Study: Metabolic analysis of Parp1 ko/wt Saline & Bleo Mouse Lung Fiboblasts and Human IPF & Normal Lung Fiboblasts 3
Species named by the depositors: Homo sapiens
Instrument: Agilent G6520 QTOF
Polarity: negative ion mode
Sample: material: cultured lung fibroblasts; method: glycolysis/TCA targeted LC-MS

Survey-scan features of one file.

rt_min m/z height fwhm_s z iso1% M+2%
26.85 176.043 1.3e3 12 - - -
26.86 173.957 3.4e3 281 - - -
26.88 174.956 2.7e3 45 - - -
26.88 156.945 1.3e3 177 - - -
26.95 136.936 3.1e3 297 - - -
26.96 343.070 1.3e3 19 - - -
26.96 235.181 1.3e3 8 - - -
27.03 208.071 1.1e3 33 - - -
27.05 261.057 1.6e3 180 - - -
27.05 984.000 1.6e3 76 - - -
27.06 959.993 1.7e3 29 - - -
27.10 234.922 1.4e3 107 - - -
27.11 285.101 1.4e3 16 - - -
27.13 255.821 1.0e3 52 - - -
27.18 235.181 2.2e3 98 - - -
27.18 281.248 1.5e3 25 - - -
27.18 433.294 1.2e3 38 - - -
27.23 208.073 1.0e3 7 - - -
27.25 265.146 1.4e3 24 - - -
27.28 241.216 1.8e3 146 - - -
27.31 311.168 4.8e3 88 1 20 12
27.31 351.219 1.0e3 27 - - -
27.33 255.232 2.7e4 209 1 19 2
27.35 285.098 1.5e3 16 - - -
27.38 325.182 1.3e3 14 1 29 -
27.40 487.283 1.8e3 45 - - -
27.41 293.177 2.4e3 101 - - -
27.41 208.069 1.1e3 13 - - -
27.48 284.266 1.3e3 59 - - -
27.49 288.907 1.6e3 31 - - -
27.49 171.136 1.1e3 17 - - -
27.59 288.910 1.6e3 22 - - -
27.61 193.054 1.3e3 70 - - -
27.63 312.907 1.2e3 26 - - -
27.66 281.247 1.3e3 28 - - -
27.68 1042.041 2.0e3 80 - - -
27.68 116.971 1.1e3 13 - - -
27.69 209.934 1.2e3 90 - - -
27.73 249.033 2.5e3 22 - - -
27.76 174.955 1.8e3 59 - - -
27.83 1031.013 1.2e3 33 - - -
27.86 217.002 3.4e3 61 - - -
27.86 248.042 1.0e3 42 - - -
27.89 233.923 1.1e3 41 - - -
27.93 330.918 1.4e3 54 - - -
27.94 285.100 1.8e3 41 - - -
28.04 227.198 1.2e3 24 - - -
28.07 288.908 1.8e3 50 - - -
28.11 330.922 1.4e3 7 - - -
28.11 281.250 1.2e3 11 - - -
28.16 265.147 1.1e3 66 - - -
28.19 227.202 1.3e3 29 - - -
28.21 336.897 1.3e3 80 - - -
28.26 983.993 1.2e3 12 - - -
28.32 984.004 1.5e3 28 - - -
28.34 312.907 1.6e3 38 - - -
28.36 263.052 1.3e3 27 - - -
28.42 116.970 1.2e3 55 - - -
28.44 209.933 1.3e3 53 - - -
28.46 261.056 2.6e3 91 - - -
28.46 1005.972 1.0e3 28 - - -
28.47 959.983 2.7e3 15 - - -
28.57 983.991 1.4e3 8 1 32 -
28.59 174.956 1.2e3 24 - - -
28.61 143.108 1.0e3 15 - - -
28.62 194.906 1.5e3 63 - - -
28.65 857.969 1.3e3 14 - - -
28.67 227.200 1.3e3 36 - - -
28.67 281.247 1.1e3 39 - - -
28.69 284.267 1.2e3 34 - - -
28.72 265.145 1.1e3 28 - - -
28.87 194.904 1.3e3 13 - - -
28.89 581.957 1.3e3 73 - - -
28.97 312.908 1.2e3 11 - - -
28.97 174.953 1.1e3 22 - - -
28.99 171.137 1.3e3 106 - - -
29.05 208.073 1.1e3 18 - - -
29.12 330.918 1.5e3 114 - - -
29.14 235.178 1.5e3 9 - - -
29.20 176.044 1.8e3 151 - - -
29.28 780.026 1.3e3 36 - - -
29.32 285.099 2.5e3 112 - - -
29.37 263.051 1.1e3 50 - - -
29.38 288.908 1.4e3 116 - - -
29.40 217.003 3.3e3 83 - - -
29.40 208.070 1.6e3 52 - - -
29.50 256.236 3.7e3 240 - - -
29.55 581.956 2.4e3 12 - - -
29.55 605.996 1.9e3 138 - - -
29.55 253.216 1.8e3 11 - - -
29.55 941.001 1.2e3 5 - - -
29.55 693.972 1.2e3 7 - - -
29.55 856.979 1.2e3 109 - - -
29.55 305.020 1.1e3 40 - - -
29.55 897.011 1.1e3 8 - - -
29.57 249.033 3.6e3 151 - - -
29.57 284.267 1.5e3 58 - - -
29.58 312.910 1.2e3 8 - - -
29.65 116.971 1.1e3 55 - - -
29.67 194.906 1.8e3 303 - - -
